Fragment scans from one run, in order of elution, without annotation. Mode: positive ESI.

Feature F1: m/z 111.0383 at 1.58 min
[109.038,38%]; [97.028,69%]; [97.008,49%]; [88.022,100%]; [87.005,57%]

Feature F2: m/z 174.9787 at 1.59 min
[174.980,100%]; [156.973,27%]; [155.102,5%]; [155.061,5%]; [153.987,22%]; [138.962,25%]; [126.023,18%]

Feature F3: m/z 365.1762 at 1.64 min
[365.176,100%]; [357.223,12%]; [345.198,14%]; [300.895,15%]; [268.025,3%]; [250.943,5%]

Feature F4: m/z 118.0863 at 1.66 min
[118.253,4%]; [118.087,100%]; [118.033,12%]

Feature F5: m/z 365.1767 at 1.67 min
[365.180,100%]; [363.161,4%]; [311.879,8%]; [311.050,3%]; [310.871,4%]; [303.089,14%]; [258.852,5%]; [249.104,6%]; [221.093,5%]; [151.041,6%]

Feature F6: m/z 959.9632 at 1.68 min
[959.965,100%]; [906.647,2%]; [862.731,5%]; [857.616,5%]; [848.925,3%]; [847.793,4%]; [847.369,5%]; [703.235,11%]; [650.004,6%]; [484.890,5%]; [291.131,3%]

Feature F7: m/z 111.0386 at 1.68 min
[99.014,81%]; [97.027,81%]; [88.025,100%]

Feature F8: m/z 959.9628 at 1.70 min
[959.964,100%]; [957.985,11%]; [897.826,8%]; [896.774,8%]; [853.671,7%]; [839.824,3%]; [796.715,10%]; [658.998,2%]; [612.017,3%]; [564.764,11%]; [494.857,9%]; [446.889,3%]; [426.972,10%]; [334.879,13%]

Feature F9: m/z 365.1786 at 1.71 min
[365.178,100%]; [363.265,6%]; [363.169,3%]; [358.698,3%]; [337.917,5%]; [336.158,4%]; [331.116,2%]; [327.929,6%]; [321.135,6%]; [318.865,5%]; [307.891,6%]; [294.978,4%]; [267.267,4%]; [232.933,7%]; [225.152,7%]; [152.095,6%]

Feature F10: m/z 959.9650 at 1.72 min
[959.977,100%]; [957.980,11%]; [902.994,10%]; [902.017,7%]; [894.617,12%]; [825.967,13%]; [790.167,13%]; [765.664,15%]; [762.734,7%]; [685.762,11%]; [640.757,14%]

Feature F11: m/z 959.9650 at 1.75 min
[959.967,100%]; [954.851,6%]; [916.016,6%]; [902.028,9%]; [846.493,7%]; [845.551,8%]; [758.208,9%]; [714.952,10%]; [708.678,7%]; [640.745,2%]; [632.994,7%]; [609.374,14%]; [594.785,13%]; [490.739,4%]; [430.913,8%]

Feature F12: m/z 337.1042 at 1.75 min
[337.102,100%]; [335.166,49%]; [326.922,20%]; [319.987,10%]; [308.187,12%]; [298.899,23%]; [297.245,13%]; [294.862,25%]; [293.213,8%]; [278.900,16%]; [276.164,16%]; [274.897,10%]; [266.948,15%]; [264.877,15%]; [247.872,22%]; [220.042,16%]; [107.045,16%]

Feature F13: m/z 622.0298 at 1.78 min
[622.030,100%]; [604.789,11%]; [540.052,9%]; [540.007,2%]; [497.752,7%]; [477.983,5%]; [476.003,16%]; [455.978,7%]; [429.848,6%]; [408.853,10%]; [393.972,9%]; [371.972,7%]; [353.951,6%]; [349.961,8%]; [348.891,10%]; [331.950,6%]; [331.061,2%]; [329.976,7%]; [309.951,6%]; [303.167,8%]; [292.922,12%]; [291.929,6%]; [289.979,10%]; [250.911,13%]; [250.219,2%]; [242.926,9%]; [227.931,11%]

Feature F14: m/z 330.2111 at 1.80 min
[314.192,39%]; [313.182,100%]; [312.931,28%]; [312.902,5%]; [311.107,21%]; [304.875,28%]; [303.184,26%]; [295.200,13%]; [285.834,8%]; [252.030,15%]; [213.125,6%]; [213.035,3%]; [211.959,18%]; [163.097,23%]; [151.095,23%]; [145.090,30%]; [106.048,29%]

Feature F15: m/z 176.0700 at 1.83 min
[176.069,100%]; [163.028,10%]; [158.972,10%]; [158.000,23%]; [156.968,14%]; [155.059,5%]; [154.057,39%]; [148.024,13%]; [141.955,7%]; [132.044,14%]; [106.990,10%]

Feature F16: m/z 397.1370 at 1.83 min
[395.193,2%]; [391.844,5%]; [381.012,3%]; [380.865,5%]; [375.221,7%]; [363.193,5%]; [356.245,3%]; [354.829,3%]; [352.136,15%]; [351.135,100%]; [351.087,4%]; [339.886,7%]; [337.098,4%]; [307.107,18%]; [290.980,7%]; [263.082,10%]; [237.061,5%]; [225.059,4%]; [207.066,4%]

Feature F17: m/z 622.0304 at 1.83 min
[622.030,100%]; [607.118,5%]; [558.019,5%]; [540.003,13%]; [526.836,7%]; [522.120,12%]; [520.015,8%]; [490.801,6%]; [477.334,8%]; [475.991,9%]; [464.883,5%]; [456.992,10%]; [433.991,3%]; [422.832,7%]; [403.084,7%]; [396.949,5%]; [373.902,8%]; [372.015,3%]; [352.959,7%]; [333.945,5%]; [290.921,5%]; [287.944,5%]; [275.848,16%]; [274.931,6%]; [206.972,6%]

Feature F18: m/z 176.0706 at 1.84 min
[176.067,100%]; [159.967,10%]; [156.942,2%]; [154.058,47%]; [141.958,12%]; [132.045,17%]; [124.970,16%]; [110.032,14%]

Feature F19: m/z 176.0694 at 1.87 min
[176.071,100%]; [159.007,5%]; [158.005,7%]; [154.059,23%]; [147.079,8%]; [125.000,7%]; [117.935,7%]; [106.993,7%]

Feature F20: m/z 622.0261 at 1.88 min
[622.030,100%]; [558.010,6%]; [551.088,8%]; [543.212,8%]; [540.041,8%]; [540.009,6%]; [527.933,13%]; [506.821,7%]; [479.982,9%]; [477.954,4%]; [474.656,6%]; [462.930,3%]; [387.233,9%]; [350.017,10%]; [302.955,7%]; [291.935,7%]; [290.923,7%]; [262.934,6%]; [247.932,8%]; [243.023,6%]; [185.949,9%]

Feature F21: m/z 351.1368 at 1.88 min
[351.136,100%]; [341.888,18%]; [335.006,4%]; [334.124,17%]; [333.293,7%]; [324.926,30%]; [323.179,23%]; [321.973,27%]; [315.022,24%]; [313.833,14%]; [307.104,60%]; [305.978,17%]; [281.088,16%]; [217.884,28%]; [195.017,25%]; [159.055,19%]; [157.116,27%]

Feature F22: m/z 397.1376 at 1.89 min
[352.132,5%]; [351.132,100%]; [313.184,2%]; [307.108,18%]; [290.895,3%]; [289.102,2%]; [286.338,4%]; [277.973,3%]; [264.086,3%]; [263.081,14%]; [258.910,3%]; [237.075,2%]; [220.052,2%]; [219.057,3%]; [189.045,4%]; [177.060,2%]; [175.027,2%]

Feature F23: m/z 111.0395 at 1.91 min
[97.986,15%]; [97.029,55%]; [88.024,100%]; [87.002,26%]; [79.016,22%]

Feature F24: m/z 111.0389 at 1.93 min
[98.966,16%]; [91.028,54%]; [88.023,100%]

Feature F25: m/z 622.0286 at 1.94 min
[622.034,100%]; [601.886,16%]; [540.002,24%]; [538.006,9%]; [520.773,21%]; [496.011,9%]; [481.088,12%]; [477.989,13%]; [455.995,10%]; [438.409,12%]; [430.857,11%]; [394.022,14%]; [356.806,8%]; [349.087,15%]; [336.942,11%]; [334.312,9%]; [333.949,10%]; [327.940,11%]; [301.076,17%]; [287.958,11%]; [279.230,10%]; [274.926,12%]; [247.932,9%]; [241.941,12%]; [228.061,12%]; [206.965,10%]; [204.972,9%]; [182.967,11%]

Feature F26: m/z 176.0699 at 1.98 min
[176.071,100%]; [172.039,2%]; [171.037,3%]; [163.023,2%]; [158.975,3%]; [156.971,2%]; [156.956,2%]; [154.057,30%]; [152.197,1%]; [149.021,3%]; [145.016,2%]; [141.047,4%]; [132.044,3%]; [130.043,2%]; [128.950,2%]; [119.034,4%]; [119.002,2%]; [117.039,4%]; [88.953,3%]

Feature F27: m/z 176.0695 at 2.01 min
[176.071,100%]; [166.924,1%]; [159.073,2%]; [158.957,2%]; [156.962,2%]; [154.056,29%]; [152.994,2%]; [145.052,2%]; [141.050,2%]; [139.160,1%]; [139.049,2%]; [133.045,2%]; [132.045,18%]; [124.970,1%]; [119.039,3%]; [106.994,1%]; [99.958,2%]

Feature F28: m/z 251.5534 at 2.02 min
[249.048,25%]; [245.028,12%]; [240.997,10%]; [240.038,16%]; [234.952,100%]; [234.051,13%]; [231.009,13%]; [227.017,15%]; [216.945,22%]; [214.916,12%]; [209.079,11%]; [209.047,13%]; [207.012,12%]; [201.043,16%]; [198.927,24%]; [198.040,19%]; [189.164,16%]; [189.093,13%]; [189.007,33%]; [184.991,10%]; [171.000,11%]; [160.986,15%]; [151.037,13%]; [139.036,48%]; [136.072,12%]; [135.017,22%]; [128.996,3%]; [101.970,16%]

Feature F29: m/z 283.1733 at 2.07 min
[283.177,100%]; [281.073,21%]; [267.210,15%]; [267.072,14%]; [255.045,20%]; [251.086,20%]; [250.864,13%]; [242.096,31%]; [234.900,34%]; [222.826,9%]; [222.136,22%]; [179.118,12%]; [177.107,16%]; [160.995,22%]; [137.069,15%]; [133.088,21%]; [130.004,20%]; [115.959,17%]; [89.070,28%]; [86.094,14%]

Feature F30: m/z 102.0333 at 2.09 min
[84.962,44%]; [79.019,100%]

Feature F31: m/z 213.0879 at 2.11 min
[213.087,100%]; [193.032,3%]; [191.941,6%]; [183.070,5%]; [172.969,2%]; [161.060,5%]; [160.056,28%]; [155.058,1%]; [153.048,7%]; [138.047,7%]; [98.989,7%]

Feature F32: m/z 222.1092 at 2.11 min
[222.113,100%]; [220.060,12%]; [203.021,9%]; [150.979,11%]

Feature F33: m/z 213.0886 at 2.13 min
[213.089,100%]; [194.945,17%]; [192.983,12%]; [191.077,18%]; [184.971,9%]; [182.068,22%]; [169.069,5%]; [167.065,21%]; [160.058,77%]; [148.050,8%]; [145.018,11%]; [143.058,21%]; [137.015,7%]; [131.002,14%]; [125.038,6%]; [76.896,3%]

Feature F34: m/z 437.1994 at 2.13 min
[437.200,100%]; [431.458,1%]; [421.094,5%]; [418.116,1%]; [408.371,2%]; [405.178,11%]; [400.926,3%]; [396.321,3%]; [395.152,3%]; [382.883,2%]; [377.218,2%]; [367.354,4%]; [363.249,1%]; [355.820,3%]; [343.142,4%]; [286.995,3%]; [256.061,5%]

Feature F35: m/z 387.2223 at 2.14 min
[385.085,35%]; [377.255,58%]; [371.872,73%]; [370.884,51%]; [349.956,100%]; [343.193,99%]; [335.866,53%]; [332.870,45%]; [325.212,64%]; [316.866,66%]; [314.854,74%]; [314.186,64%]; [297.325,52%]; [269.155,53%]; [243.871,98%]; [219.118,78%]; [213.089,59%]; [212.013,69%]; [207.123,52%]; [181.112,84%]; [163.092,66%]; [158.117,47%]; [151.094,34%]; [133.086,84%]; [101.057,63%]

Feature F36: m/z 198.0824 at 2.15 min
[198.083,100%]; [195.053,1%]; [193.117,4%]; [193.037,3%]; [189.043,9%]; [181.041,5%]; [179.111,6%]; [178.835,1%]; [176.976,8%]; [176.069,45%]; [175.027,4%]; [171.037,4%]; [154.058,15%]; [145.050,7%]; [145.019,8%]; [101.025,5%]

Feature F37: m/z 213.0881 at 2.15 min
[213.087,100%]; [207.044,7%]; [206.983,6%]; [202.092,17%]; [195.122,15%]; [191.073,26%]; [183.070,15%]; [182.068,54%]; [176.069,16%]; [167.956,10%]; [167.065,53%]; [163.958,4%]; [160.057,84%]; [125.035,14%]; [119.038,17%]; [95.046,13%]; [84.957,13%]

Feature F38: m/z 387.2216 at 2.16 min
[387.219,100%]; [370.889,27%]; [369.111,13%]; [364.874,11%]; [359.247,16%]; [348.389,17%]; [344.039,11%]; [343.198,10%]; [332.036,12%]; [324.865,12%]; [320.869,13%]; [318.935,11%]; [317.843,11%]; [308.911,14%]; [303.862,13%]; [299.168,15%]; [270.162,12%]; [269.157,26%]; [251.150,12%]; [225.128,19%]; [209.154,16%]; [207.125,12%]; [182.068,13%]; [178.118,15%]; [170.049,12%]; [145.085,18%]; [134.102,9%]; [101.062,29%]

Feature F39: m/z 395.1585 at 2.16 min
[395.163,100%]; [393.395,19%]; [393.170,12%]; [375.963,6%]; [371.157,9%]; [354.924,9%]; [354.201,11%]; [351.134,8%]; [349.152,11%]; [343.205,10%]; [338.333,10%]; [337.166,8%]; [330.343,12%]; [322.088,18%]; [309.110,11%]; [307.108,6%]; [286.858,18%]; [268.116,22%]; [250.941,12%]; [245.054,13%]; [233.067,6%]; [213.127,10%]; [198.086,14%]; [180.077,12%]; [157.125,7%]

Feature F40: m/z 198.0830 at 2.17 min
[198.083,100%]; [193.037,3%]; [189.044,2%]; [187.031,2%]; [181.037,3%]; [178.986,2%]; [177.073,2%]; [176.982,2%]; [176.069,29%]; [175.031,1%]; [167.060,1%]; [158.964,2%]; [157.086,2%]; [154.057,14%]; [151.117,2%]; [131.006,2%]; [123.059,3%]; [106.990,2%]

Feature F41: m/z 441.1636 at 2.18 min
[397.176,3%]; [396.163,14%]; [395.243,3%]; [395.159,100%]; [351.136,10%]; [309.110,2%]; [308.117,2%]; [307.107,9%]; [263.082,10%]; [237.062,2%]; [219.057,3%]; [193.040,3%]

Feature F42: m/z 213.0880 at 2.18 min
[213.091,100%]; [195.124,12%]; [194.002,14%]; [183.068,35%]; [175.035,35%]; [167.061,32%]; [160.056,97%]; [138.046,22%]; [102.090,25%]

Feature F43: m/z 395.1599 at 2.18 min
[393.222,43%]; [393.179,49%]; [390.824,96%]; [352.139,76%]; [351.156,51%]; [347.201,36%]; [338.354,45%]; [334.135,66%]; [333.186,75%]; [332.224,32%]; [328.187,38%]; [320.153,84%]; [312.185,66%]; [309.147,39%]; [307.106,100%]; [289.095,69%]; [281.099,77%]; [271.089,59%]; [263.167,49%]; [263.077,56%]; [252.075,46%]; [219.052,64%]; [193.032,60%]; [182.079,30%]; [100.993,65%]

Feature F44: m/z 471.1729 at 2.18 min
[469.204,19%]; [469.124,2%]; [453.891,11%]; [436.914,20%]; [427.177,8%]; [426.797,13%]; [426.169,9%]; [425.259,12%]; [425.174,100%]; [373.134,4%]; [370.133,13%]; [357.215,29%]; [357.176,15%]; [354.882,20%]; [337.112,17%]; [334.183,12%]; [329.086,17%]; [296.922,13%]; [295.206,2%]; [291.052,5%]; [289.071,18%]; [284.158,10%]; [275.053,12%]; [257.071,14%]; [249.063,21%]; [241.080,3%]; [207.050,6%]; [167.067,10%]

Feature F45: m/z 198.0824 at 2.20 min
[198.082,100%]; [195.062,1%]; [194.995,1%]; [193.152,1%]; [193.039,1%]; [189.076,1%]; [189.049,2%]; [181.085,1%]; [178.980,1%]; [177.068,2%]; [176.982,1%]; [176.070,23%]; [175.027,2%]; [174.982,1%]; [159.035,1%]; [156.051,1%]; [154.056,12%]; [143.002,1%]; [139.052,1%]; [138.967,1%]; [135.081,1%]; [132.042,4%]; [101.060,1%]; [88.015,1%]

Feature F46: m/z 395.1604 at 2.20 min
[395.159,100%]; [393.211,5%]; [393.179,10%]; [378.977,5%]; [357.124,2%]; [352.128,3%]; [351.136,9%]; [351.075,5%]; [341.103,2%]; [334.814,5%]; [333.118,4%]; [313.165,3%]; [312.081,6%]; [307.125,5%]; [275.006,4%]; [264.086,6%]; [263.082,15%]; [224.889,7%]; [201.041,5%]

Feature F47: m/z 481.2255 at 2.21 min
[481.225,100%]; [443.913,2%]; [434.112,2%]; [433.112,2%]; [428.836,2%]; [360.061,3%]; [356.817,2%]; [330.902,3%]; [329.125,4%]; [305.999,3%]; [298.221,4%]; [297.092,2%]; [296.841,2%]; [281.106,6%]; [252.095,3%]; [251.103,3%]; [239.092,2%]; [227.089,6%]; [221.081,3%]; [209.082,13%]; [197.084,4%]; [186.087,2%]; [185.078,5%]; [179.035,3%]; [177.056,2%]; [167.067,4%]; [167.034,3%]; [113.061,4%]

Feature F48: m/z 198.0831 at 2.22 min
[198.083,100%]; [193.038,1%]; [189.043,2%]; [187.026,2%]; [185.041,1%]; [181.088,1%]; [181.041,3%]; [178.972,1%]; [176.069,19%]; [175.028,1%]; [174.978,1%]; [171.031,1%]; [167.064,1%]; [163.027,4%]; [155.072,1%]; [154.055,8%]; [146.053,1%]; [146.017,1%]; [145.052,6%]; [139.048,2%]; [126.049,2%]; [124.023,2%]; [119.003,1%]; [117.034,1%]

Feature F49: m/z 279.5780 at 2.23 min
[277.072,56%]; [271.108,16%]; [268.067,100%]; [263.918,12%]; [261.925,19%]; [261.059,11%]; [259.177,15%]; [259.055,13%]; [250.098,15%]; [239.935,14%]; [235.062,22%]; [234.995,12%]; [232.058,19%]; [203.911,15%]; [202.044,18%]; [197.848,14%]; [196.034,15%]; [194.889,12%]; [186.989,13%]; [186.084,20%]; [185.081,39%]; [170.994,15%]; [155.020,15%]; [124.988,13%]; [117.090,16%]; [116.987,12%]; [100.989,15%]; [98.975,11%]

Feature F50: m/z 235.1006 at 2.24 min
[235.100,100%]; [233.083,5%]; [225.118,7%]; [219.053,4%]; [213.089,26%]; [209.065,4%]; [204.090,9%]; [203.054,3%]; [201.025,4%]; [198.930,4%]; [192.075,5%]; [191.112,4%]; [191.073,7%]; [190.818,1%]; [189.964,5%]; [189.078,6%]; [182.065,13%]; [177.094,6%]; [175.028,4%]; [169.057,1%]; [160.056,13%]; [145.016,3%]

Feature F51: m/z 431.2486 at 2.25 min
[431.249,100%]; [424.179,5%]; [395.151,7%]; [391.084,6%]; [388.879,6%]; [385.851,5%]; [384.856,5%]; [383.187,3%]; [371.876,7%]; [371.275,3%]; [347.112,5%]; [347.045,5%]; [344.379,2%]; [326.839,3%]; [314.811,5%]; [307.174,4%]; [296.845,3%]; [238.138,6%]; [225.134,10%]; [219.115,8%]; [207.125,8%]; [195.123,2%]; [189.111,6%]; [133.088,19%]; [101.060,24%]; [99.045,6%]

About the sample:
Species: Homo sapiens
MS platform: maXis
Preparation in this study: Skin swabbed with moist swab (50% ethanol), extracted in ethanol-water 1:1, internal standards sulfadimethoxine and sulfachloropyridazine; reverse phase C18, ESI positive, maXis QTOF.
Clinical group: healthy
Extract: ethanol-water 1:1
Material: facial skin swab
Method: C18 reverse phase, ESI positive, maXis
Data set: Shiseido skin samples
